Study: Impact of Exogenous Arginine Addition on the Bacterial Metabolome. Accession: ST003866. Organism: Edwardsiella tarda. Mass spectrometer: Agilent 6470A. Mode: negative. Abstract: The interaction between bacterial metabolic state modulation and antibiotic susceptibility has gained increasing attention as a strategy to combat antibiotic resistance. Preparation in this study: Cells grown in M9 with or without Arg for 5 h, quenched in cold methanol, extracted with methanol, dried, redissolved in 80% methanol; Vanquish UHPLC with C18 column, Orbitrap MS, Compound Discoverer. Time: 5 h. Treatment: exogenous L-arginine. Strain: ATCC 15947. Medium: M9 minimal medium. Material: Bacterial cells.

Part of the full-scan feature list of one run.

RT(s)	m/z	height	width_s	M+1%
663	522.914	6.3e5	46	-
663	690.880	5.5e5	35	-
663	510.881	1.9e6	42	9
663	512.288	1.3e6	43	62
663	562.898	9.6e5	43	-
664	317.951	2.6e6	53	-
664	385.939	1.8e6	52	-
664	114.989	1.0e6	62	-
664	630.886	7.9e5	44	-
664	320.890	6.1e5	40	-
664	199.931	5.5e5	59	-
664	384.948	5.2e5	27	-
664	580.866	5.2e5	37	-
665	113.988	2.5e6	73	-
665	249.963	2.1e6	56	-
665	112.962	1.3e6	6	-
665	118.925	1.2e6	2	-
665	115.896	9.5e5	10	-
665	928.837	7.7e5	34	-
665	250.964	7.2e5	58	-
665	104.953	1.1e6	62	-
665	677.246	5.8e5	10	-
667	334.906	2.5e6	44	-
667	541.270	2.1e6	12	34
667	609.259	6.9e5	10	37
667	115.915	5.7e5	4	-
667	674.844	5.4e5	27	-
668	610.561	2.3e6	13	22
669	281.248	3.6e6	11	19
669	653.230	2.5e6	11	28
669	721.219	1.4e6	9	32
669	112.317	8.9e5	10	-
670	341.269	9.7e5	5	23
670	637.589	8.1e5	17	45
670	789.206	6.7e5	10	32
670	507.225	6.2e5	9	-
671	316.959	7.1e5	37	-
671	363.252	1.6e6	4	25
671	567.214	5.3e5	4	-
672	431.239	6.5e5	5	-
672	499.226	5.6e5	5	-
673	115.915	6.9e5	11	-
673	115.915	6.3e5	9	-
674	449.286	8.3e5	5	-
674	723.536	8.0e5	19	55
675	115.943	9.9e5	10	-
676	691.190	1.4e6	5	23
676	332.922	4.8e5	54	-
677	487.226	3.7e6	5	27
677	555.214	3.5e6	5	23
677	623.202	2.0e6	5	28
677	298.943	1.1e6	101	-
677	759.177	8.9e5	5	27
677	827.165	6.8e5	5	32
677	657.506	6.1e5	3	-
677	589.518	5.0e5	4	-
677	329.269	1.6e6	5	20
677	383.189	1.2e6	4	30
677	412.192	8.5e5	5	32
677	465.231	5.2e5	5	-
677	341.222	4.9e5	5	-
678	413.222	2.0e6	5	20
678	481.209	1.1e6	5	22
678	397.244	8.4e5	5	30
678	617.185	7.7e5	5	-
678	685.172	5.2e5	6	-
678	601.207	4.8e5	7	-
679	130.971	8.3e5	13	-
679	549.197	7.8e5	5	-
680	566.903	8.2e5	14	-
680	430.928	1.4e6	15	20
680	115.897	1.1e6	18	-
680	498.915	8.9e5	13	-
680	130.937	5.4e5	19	-
680	688.493	4.6e5	8	46
681	591.292	2.2e6	10	34
681	634.891	5.4e5	14	-
682	659.279	7.6e5	8	38
682	854.832	5.4e5	7	-
682	294.953	3.4e6	21	-
682	113.007	1.0e6	10	-
682	786.844	9.4e5	8	27
682	228.963	7.0e5	37	-
682	556.881	5.0e5	10	-
683	718.857	1.7e6	10	-
683	112.989	1.1e6	11	-
683	174.963	4.6e5	6	-
683	650.869	2.8e6	10	15
683	420.907	7.2e5	17	-
683	488.894	6.5e5	10	-
683	640.840	4.9e5	22	-
683	600.838	4.6e5	9	-
683	624.869	4.5e5	9	-
684	504.865	8.3e5	26	-
684	628.874	5.7e5	12	-
684	295.954	5.6e5	18	-
684	848.815	4.9e5	11	-
685	174.946	7.5e5	4	-
685	115.915	6.4e5	4	-
685	112.992	5.6e5	15	-
685	622.316	5.2e5	10	-
685	130.952	4.7e5	10	-
685	464.863	1.2e6	21	-
685	284.877	8.5e5	50	-
685	296.950	5.2e5	19	-
686	242.950	5.0e5	6	-
686	144.998	1.1e6	40	-
686	115.898	8.5e5	17	-
686	112.963	7.1e5	27	-
686	130.917	7.0e5	11	-
686	532.850	6.0e5	17	-
686	310.940	4.9e5	24	-
687	115.943	1.0e6	15	-
687	780.828	9.7e5	13	-
687	560.886	8.4e5	13	-
687	130.970	8.2e5	17	-
687	572.851	6.7e5	28	-
688	712.840	1.9e6	14	16
688	115.925	1.2e6	58	-
688	352.920	8.2e5	24	-
688	550.865	6.7e5	24	-
688	382.911	4.9e5	25	-
688	414.546	5.7e5	23	-
688	227.966	5.6e5	31	-
688	618.852	5.0e5	14	-
689	284.932	7.6e5	27	-
689	130.972	7.3e5	6	-
689	304.924	5.8e5	8	-
690	174.948	1.2e6	5	-
690	594.820	5.1e5	25	-
691	644.852	3.5e6	19	14
691	622.857	7.6e5	24	29
691	842.798	7.5e5	16	-
691	634.823	6.1e5	25	-
691	380.923	5.4e5	29	-
691	174.265	4.5e5	11	-
691	424.911	2.1e6	25	18
691	492.899	1.2e6	23	29
692	431.337	2.1e6	5	27
692	774.810	1.4e6	21	-
692	324.134	6.7e5	12	-
692	312.935	5.5e5	33	-
693	404.057	1.2e6	22	-
693	314.924	5.7e5	35	-
693	426.908	4.5e5	24	-
694	174.948	1.3e6	3	-
694	442.241	5.0e5	33	-
694	174.912	1.9e6	23	-
694	115.896	1.0e6	10	-
695	706.823	3.0e6	21	15
695	290.934	1.3e6	30	-
695	528.291	5.4e5	34	-
695	680.823	4.8e5	24	-
695	403.555	3.7e6	22	-
695	768.794	1.5e6	20	17
695	373.904	1.5e6	30	-
695	414.890	1.4e6	29	-
695	486.882	1.2e6	27	-
695	376.894	1.0e6	28	-
695	482.877	9.2e5	28	-
695	444.881	8.7e5	28	-
695	836.781	8.6e5	19	-
695	612.835	8.4e5	26	-
695	511.304	7.3e5	9	-
695	592.866	7.3e5	27	-
695	259.872	6.9e5	20	-
695	512.868	4.5e5	24	-
696	574.839	5.3e5	20	-
697	445.531	5.4e5	19	-
698	356.924	2.1e6	31	-
698	441.892	1.6e6	29	-
698	606.818	5.3e5	26	-
698	175.650	5.3e5	15	-
698	115.924	8.5e5	11	-
699	437.268	2.8e6	10	25
699	632.818	2.3e6	25	14
699	700.806	2.1e6	23	-
699	554.869	1.3e6	26	20
699	346.902	1.2e6	28	-
699	289.937	1.2e6	31	-
699	592.364	9.8e5	31	46
699	544.847	9.0e5	26	-
699	526.833	8.7e5	29	-
699	113.007	5.4e5	11	-
700	508.778	5.8e5	33	-
700	674.805	4.6e5	21	-
700	174.948	1.5e6	24	-
700	174.941	5.7e5	13	-
701	524.849	2.8e6	16	-
701	586.819	2.1e6	22	-
701	592.837	1.4e6	17	-
701	462.879	1.2e6	5	-
701	328.903	8.0e5	81	-
701	534.802	7.5e5	3	-
701	722.796	7.4e5	19	-
701	660.825	7.2e5	3	-
701	189.931	7.1e5	5	-
701	204.966	6.9e5	7	-
701	530.866	6.0e5	7	-
702	175.000	1.7e6	10	-
702	174.946	1.3e6	24	-
702	130.948	5.3e5	7	-
703	418.894	1.4e6	28	21
703	830.764	5.2e5	22	-
703	438.863	5.7e5	22	-
704	506.850	5.6e5	24	-
704	161.947	3.8e6	19	-
704	291.906	7.5e5	21	-
705	278.915	1.7e6	30	-
705	304.933	4.7e5	25	-
706	174.997	1.8e6	10	-
706	408.873	7.3e5	23	-
706	716.778	4.9e5	18	-
707	654.808	1.4e6	20	-
707	207.967	6.5e5	21	-
707	648.790	5.7e5	15	-
707	299.919	4.7e5	11	-
709	174.265	5.9e5	11	-
710	175.000	1.7e6	11	-
710	389.877	4.6e5	16	-
711	653.263	9.1e5	8	34
712	591.292	1.8e6	8	29
712	565.210	5.2e5	30	-
